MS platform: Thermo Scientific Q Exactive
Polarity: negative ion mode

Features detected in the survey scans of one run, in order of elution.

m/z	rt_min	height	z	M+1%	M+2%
241.030	4.41	2.6e5	-	-	-
271.041	4.41	1.1e5	-	-	-
168.066	4.41	8.1e5	-	-	-
89.024	4.41	7.1e5	-	-	-
87.045	4.42	3.6e5	-	-	-
313.099	4.42	3.0e5	-	-	-
404.150	4.42	1.4e5	-	-	-
311.912	4.42	1.2e5	-	-	-
106.041	4.42	1.2e5	-	-	-
315.096	4.42	1.2e5	-	-	-
389.139	4.42	1.1e5	-	-	-
204.043	4.42	2.3e5	-	-	-
300.968	4.42	1.1e5	-	-	-
94.980	4.43	6.2e5	-	-	-
379.136	4.43	4.5e5	-	-	-
365.245	4.43	3.3e5	-	-	-
198.954	4.43	3.0e5	-	-	-
150.056	4.43	2.9e5	-	-	-
258.921	4.43	1.6e5	-	-	-
190.970	4.43	1.2e5	-	-	-
243.027	4.43	1.2e5	-	-	-
76.970	4.43	1.1e5	-	-	-
119.017	4.43	8.0e5	-	-	-
144.045	4.43	6.6e5	-	-	-
101.060	4.43	4.8e5	-	-	-
71.013	4.43	3.5e5	-	-	-
134.047	4.43	3.5e5	-	-	-
445.143	4.43	3.3e5	-	-	-
393.277	4.43	2.1e5	-	-	-
252.941	4.43	2.0e5	-	-	-
403.140	4.43	1.7e5	-	-	-
314.906	4.43	1.7e5	-	-	-
101.669	4.43	1.6e5	-	-	-
166.051	4.43	1.2e5	-	-	-
389.140	4.43	1.1e5	-	-	-
99.009	4.43	1.0e5	-	-	-
850.320	4.44	8.0e5	-	-	-
101.024	4.44	4.4e5	-	-	-
406.440	4.44	2.8e5	-	-	-
792.530	4.44	2.7e5	1	46	38
175.001	4.44	2.2e5	-	-	-
243.046	4.44	1.8e5	-	-	-
98.967	4.44	1.6e5	-	-	-
331.919	4.44	1.3e5	-	-	-
816.574	4.44	1.2e5	-	-	-
275.981	4.44	1.2e5	-	-	-
443.146	4.44	8.3e5	-	-	-
87.045	4.44	4.2e5	-	-	-
147.032	4.44	1.9e5	-	-	-
332.915	4.44	1.4e5	-	-	-
73.029	4.45	7.6e5	-	-	-
106.041	4.45	4.1e5	-	-	-
83.025	4.45	3.3e5	-	-	-
488.168	4.45	1.3e5	-	-	-
92.928	4.45	8.0e5	-	-	-
121.040	4.45	3.6e5	-	-	-
330.918	4.45	3.6e5	-	-	-
86.025	4.45	1.5e5	-	-	-
236.033	4.45	1.1e5	-	-	-
146.024	4.46	8.5e5	1	9	-
89.024	4.46	7.2e5	-	-	-
402.137	4.46	5.1e5	-	-	-
404.133	4.46	1.6e5	-	-	-
464.126	4.46	1.4e5	-	-	-
103.040	4.46	1.0e5	-	-	-
119.017	4.47	8.0e5	-	-	-
276.978	4.47	4.6e5	1	21	42
312.908	4.47	4.2e5	1	27	-
329.153	4.47	3.8e5	1	21	-
118.030	4.47	2.2e5	-	-	-
127.076	4.47	4.4e5	-	-	-
852.319	4.47	2.9e5	-	-	-
208.934	4.47	2.6e5	-	-	-
187.051	4.47	1.1e5	-	-	-
367.165	4.48	4.4e5	-	-	-
813.342	4.48	1.1e5	-	-	-
92.928	4.48	8.5e5	-	-	-
502.156	4.48	2.1e5	-	-	-
98.025	4.48	1.7e5	-	-	-
122.033	4.48	1.4e5	-	-	-
210.931	4.48	1.2e5	-	-	-
222.990	4.48	1.1e5	-	-	-
94.980	4.49	5.8e5	-	-	-
96.969	4.49	3.7e5	-	-	-
130.087	4.49	1.9e5	-	-	-
398.104	4.49	1.1e5	-	-	-
127.076	4.50	4.8e5	-	-	-
73.029	4.50	6.3e5	-	-	-
406.907	4.50	4.7e5	1	14	-
70.946	4.51	6.5e5	-	-	-
219.175	4.52	1.8e5	-	-	-
101.024	4.53	3.6e5	1	5	-
406.913	4.54	3.2e5	-	-	-
134.894	4.54	2.0e5	-	-	-
144.045	4.55	4.3e5	-	-	-
71.013	4.56	3.5e5	-	-	-
126.905	4.56	4.4e5	-	-	-
96.969	4.56	3.4e5	-	-	-
115.076	4.57	5.3e5	-	-	-
157.123	4.57	5.2e5	-	-	-
